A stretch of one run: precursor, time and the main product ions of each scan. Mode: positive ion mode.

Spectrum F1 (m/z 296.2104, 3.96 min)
95.059 ... 2
105.044 ... 2
110.035 ... 2
138.106 ... 1
140.085 ... 5
152.121 ... 1
154.101 ... 1
166.103 ... 4
180.119 ... 2
190.106 ... 4
208.116 ... 7
208.190 ... 2
236.186 ... 4
237.189 ... 1
250.202 ... 7
251.209 ... 1
254.198 ... 3
260.189 ... 2
278.199 ... 100
279.203 ... 15
280.205 ... 2
296.210 ... 17

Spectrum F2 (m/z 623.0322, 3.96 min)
287.936 ... 5
289.932 ... 5
331.945 ... 8
351.953 ... 5
393.964 ... 13
413.975 ... 11
415.967 ... 9
455.983 ... 14
457.980 ... 5
475.988 ... 16
477.984 ... 30
540.003 ... 82
541.006 ... 6
558.016 ... 29
623.031 ... 100

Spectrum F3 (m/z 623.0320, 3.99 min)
269.925 ... 4
289.931 ... 4
331.945 ... 8
351.951 ... 7
393.964 ... 15
413.972 ... 10
415.965 ... 11
455.981 ... 14
457.978 ... 5
475.989 ... 15
477.984 ... 27
478.983 ... 4
540.002 ... 80
541.008 ... 10
558.014 ... 27
559.016 ... 4
623.031 ... 100

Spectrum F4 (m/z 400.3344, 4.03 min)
105.045 ... 4
114.103 ... 11
140.089 ... 2
154.101 ... 7
155.088 ... 3
172.113 ... 8
184.187 ... 15
185.190 ... 2
210.172 ... 4
226.162 ... 2
228.180 ... 100
229.184 ... 12
230.184 ... 3
270.190 ... 3
286.224 ... 8
324.276 ... 5
325.284 ... 2
382.323 ... 45
383.329 ... 10
398.268 ... 3
398.320 ... 2
400.335 ... 13

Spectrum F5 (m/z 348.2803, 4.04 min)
105.045 ... 3
120.057 ... 2
163.113 ... 2
165.120 ... 2
176.124 ... 1
193.115 ... 3
207.133 ... 2
211.125 ... 1
246.209 ... 6
260.199 ... 2
263.201 ... 2
274.204 ... 40
275.205 ... 5
276.210 ... 1
278.199 ... 3
281.210 ... 8
290.202 ... 2
292.215 ... 100
293.218 ... 17
294.226 ... 3
346.264 ... 9
348.281 ... 63

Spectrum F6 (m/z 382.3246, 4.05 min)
89.014 ... 3
105.045 ... 3
114.103 ... 6
128.120 ... 5
140.086 ... 8
154.101 ... 3
158.098 ... 3
172.115 ... 4
184.187 ... 85
185.191 ... 12
194.135 ... 2
210.169 ... 3
228.181 ... 100
229.184 ... 11
230.187 ... 2
254.196 ... 8
255.202 ... 1
268.175 ... 2
312.244 ... 11
380.252 ... 4
380.309 ... 4
382.324 ... 90

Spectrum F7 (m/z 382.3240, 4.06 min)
95.059 ... 2
97.073 ... 1
105.045 ... 2
114.103 ... 6
128.120 ... 4
140.085 ... 3
154.101 ... 5
158.096 ... 1
172.114 ... 10
173.117 ... 1
184.187 ... 79
185.191 ... 9
210.170 ... 3
228.180 ... 100
229.185 ... 12
254.199 ... 5
268.181 ... 1
312.243 ... 4
366.255 ... 3
380.313 ... 1
382.323 ... 96

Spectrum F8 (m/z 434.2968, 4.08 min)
93.045 ... 8
98.961 ... 9
105.044 ... 38
110.047 ... 32
144.059 ... 31
156.057 ... 51
218.173 ... 12
228.181 ... 15
244.153 ... 7
262.167 ... 100
263.169 ... 31
318.200 ... 14
357.192 ... 8
366.257 ... 10
391.168 ... 9
416.308 ... 71
417.309 ... 13
418.316 ... 13
431.281 ... 11
431.320 ... 17
432.269 ... 11
432.308 ... 24

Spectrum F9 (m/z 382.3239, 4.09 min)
91.027 ... 2
95.059 ... 1
97.075 ... 1
114.103 ... 5
128.120 ... 8
140.085 ... 3
154.102 ... 7
155.105 ... 1
158.097 ... 3
172.114 ... 8
184.187 ... 92
185.191 ... 11
210.168 ... 5
228.180 ... 100
229.183 ... 13
230.185 ... 1
254.197 ... 3
312.242 ... 3
380.307 ... 2
382.324 ... 100

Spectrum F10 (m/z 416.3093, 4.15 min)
79.025 ... 1
91.028 ... 2
103.028 ... 2
105.045 ... 72
106.048 ... 7
140.086 ... 2
148.055 ... 1
218.174 ... 91
219.178 ... 14
220.179 ... 1
226.148 ... 1
236.181 ... 1
244.153 ... 5
254.198 ... 15
255.199 ... 2
262.167 ... 99
263.170 ... 18
264.172 ... 2
284.210 ... 1
358.264 ... 1
414.238 ... 2
416.309 ... 100

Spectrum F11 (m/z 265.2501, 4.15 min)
83.032 ... 2
95.059 ... 2
105.045 ... 3
124.074 ... 2
125.083 ... 22
126.083 ... 3
130.042 ... 2
135.069 ... 2
136.076 ... 3
139.099 ... 2
150.094 ... 3
151.100 ... 2
153.117 ... 10
193.152 ... 24
194.148 ... 3
195.168 ... 49
196.171 ... 7
206.164 ... 4
209.186 ... 4
223.203 ... 3
263.235 ... 60
265.250 ... 100

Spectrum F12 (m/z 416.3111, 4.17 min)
103.027 ... 5
105.044 ... 100
106.048 ... 12
137.073 ... 4
144.059 ... 3
148.056 ... 4
172.092 ... 4
185.080 ... 4
218.174 ... 78
219.178 ... 15
244.157 ... 6
254.199 ... 10
262.167 ... 91
263.172 ... 16
295.223 ... 3
297.153 ... 4
344.216 ... 8
361.245 ... 8
387.208 ... 4
414.234 ... 4
414.291 ... 9
416.310 ... 87

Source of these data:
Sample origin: Xerocomellus atropurpureus
MS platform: impact HD
Study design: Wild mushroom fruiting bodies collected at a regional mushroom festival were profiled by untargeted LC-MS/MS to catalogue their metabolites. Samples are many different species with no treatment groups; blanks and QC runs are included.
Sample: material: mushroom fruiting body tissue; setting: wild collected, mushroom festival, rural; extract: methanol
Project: Mount Pisgah Mushrooms 2019 Samples
